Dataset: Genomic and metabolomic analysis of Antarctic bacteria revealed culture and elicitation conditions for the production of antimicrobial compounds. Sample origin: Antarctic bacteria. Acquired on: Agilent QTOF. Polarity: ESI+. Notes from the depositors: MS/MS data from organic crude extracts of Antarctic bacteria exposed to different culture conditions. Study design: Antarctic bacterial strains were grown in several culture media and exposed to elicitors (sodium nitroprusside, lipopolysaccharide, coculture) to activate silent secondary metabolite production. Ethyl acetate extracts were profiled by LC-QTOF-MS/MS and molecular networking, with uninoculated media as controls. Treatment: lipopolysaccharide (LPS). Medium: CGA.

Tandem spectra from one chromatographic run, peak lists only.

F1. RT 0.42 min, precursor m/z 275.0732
[56.940,809]
[68.964,305]
[70.954,339]
[98.905,591]
[99.002,999]
[104.958,301]
[124.944,459]
[128.900,333]

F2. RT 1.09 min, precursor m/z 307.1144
[55.925,640]
[56.956,134]
[77.028,999]
[79.045,340]
[83.061,413]
[92.014,371]
[101.024,117]
[127.041,525]
[128.029,126]
[149.053,178]
[179.043,320]
[206.060,53]
[241.063,381]

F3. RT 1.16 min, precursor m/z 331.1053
[51.016,26]
[56.956,38]
[77.030,56]
[80.986,37]
[91.005,27]
[95.033,28]
[114.029,29]
[115.039,77]
[128.034,26]
[129.039,26]
[130.050,39]
[140.034,68]
[141.032,46]
[154.043,41]
[166.034,32]
[167.053,34]
[176.036,35]
[190.044,32]
[201.037,26]
[214.035,49]
[215.046,173]
[216.052,235]
[217.062,40]
[219.033,28]
[241.047,38]
[242.052,473]
[242.892,28]
[242.950,26]
[243.060,263]
[244.061,35]
[251.024,25]
[253.045,28]
[270.042,136]
[271.051,999]
[272.056,218]
[273.065,46]

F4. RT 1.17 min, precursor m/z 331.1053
[63.015,38]
[65.029,43]
[67.044,46]
[70.977,38]
[115.037,124]
[116.040,33]
[128.035,55]
[133.060,42]
[140.033,86]
[141.038,42]
[142.048,113]
[144.024,34]
[145.039,40]
[151.018,44]
[151.036,36]
[153.040,33]
[165.048,31]
[167.034,28]
[186.060,33]
[189.048,48]
[190.039,28]
[214.045,33]
[215.044,114]
[216.056,144]
[217.054,35]
[226.040,33]
[241.046,116]
[242.058,433]
[243.061,452]
[244.069,65]
[255.062,86]
[270.054,89]
[271.056,999]
[271.947,25]
[272.060,194]
[273.063,35]

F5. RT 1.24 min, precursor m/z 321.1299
[77.036,306]
[89.044,999]
[91.058,49]
[118.062,474]
[165.042,410]
[168.087,347]
[191.068,332]
[217.078,848]
[265.077,208]
[305.105,493]

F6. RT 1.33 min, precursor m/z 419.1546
[55.936,53]
[56.963,59]
[65.022,47]
[77.040,65]
[87.043,117]
[89.034,55]
[91.052,114]
[98.984,48]
[103.055,55]
[106.031,36]
[115.033,76]
[130.063,999]
[141.064,24]
[143.069,74]
[144.077,252]
[159.994,26]
[177.206,167]
[181.951,35]
[198.076,44]
[216.073,46]
[231.087,148]
[269.106,54]
[270.106,52]
[294.210,30]
[349.103,37]

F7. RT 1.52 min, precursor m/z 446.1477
[77.039,54]
[93.066,24]
[117.064,21]
[154.065,23]
[158.058,24]
[217.088,24]
[241.073,32]
[242.088,31]
[243.085,30]
[255.085,35]
[256.095,77]
[266.080,23]
[270.074,54]
[304.120,21]
[309.086,22]
[342.110,26]
[343.125,46]
[356.106,40]
[356.123,24]
[357.122,62]
[358.126,124]
[359.126,47]
[360.115,29]
[369.122,35]
[384.111,100]
[385.115,51]
[386.125,999]
[387.128,271]
[388.136,51]

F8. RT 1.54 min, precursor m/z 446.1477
[58.036,37]
[81.031,33]
[93.066,35]
[105.033,31]
[109.050,45]
[130.063,99]
[143.070,45]
[183.076,35]
[192.076,37]
[241.072,39]
[242.086,83]
[255.093,67]
[256.096,105]
[270.077,101]
[282.094,59]
[330.105,84]
[331.110,45]
[355.106,46]
[356.113,73]
[357.117,110]
[357.135,67]
[358.129,109]
[359.120,82]
[368.112,50]
[369.100,69]
[369.132,41]
[384.108,185]
[384.143,52]
[385.117,97]
[386.127,999]
[386.182,32]
[387.128,299]
[388.126,56]
[388.145,47]
[389.141,40]
[417.154,34]

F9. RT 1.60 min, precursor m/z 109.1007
[51.939,172]
[53.038,311]
[55.934,999]
[56.020,262]
[61.964,56]
[63.024,33]
[73.004,105]

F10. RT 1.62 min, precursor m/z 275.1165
[51.003,91]
[55.034,312]
[55.911,104]
[56.027,99]
[60.962,90]
[74.991,150]
[76.000,215]
[77.008,999]
[79.022,208]
[89.003,257]
[90.009,306]
[91.014,120]
[91.998,125]
[92.008,175]
[102.004,313]
[103.011,424]
[104.012,147]
[105.001,98]
[108.941,100]
[115.007,619]
[116.008,180]
[117.011,398]
[127.993,90]
[130.012,223]
[141.001,89]
[142.006,320]
[143.014,259]
[188.992,88]
[189.990,104]
[200.985,112]
[204.001,260]
[215.993,160]
[228.989,98]
[230.994,89]
[243.993,159]
[259.006,95]

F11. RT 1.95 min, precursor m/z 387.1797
[51.018,23]
[55.050,22]
[65.030,38]
[69.026,30]
[77.030,579]
[78.035,70]
[79.045,513]
[91.044,96]
[92.045,24]
[93.058,24]
[103.043,194]
[104.045,20]
[105.059,999]
[106.062,81]

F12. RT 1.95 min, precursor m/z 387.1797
[55.046,27]
[65.030,53]
[69.026,27]
[77.030,475]
[78.033,63]
[79.046,328]
[80.047,26]
[91.044,39]
[93.058,45]
[103.041,189]
[104.043,44]
[105.058,999]
[106.062,87]
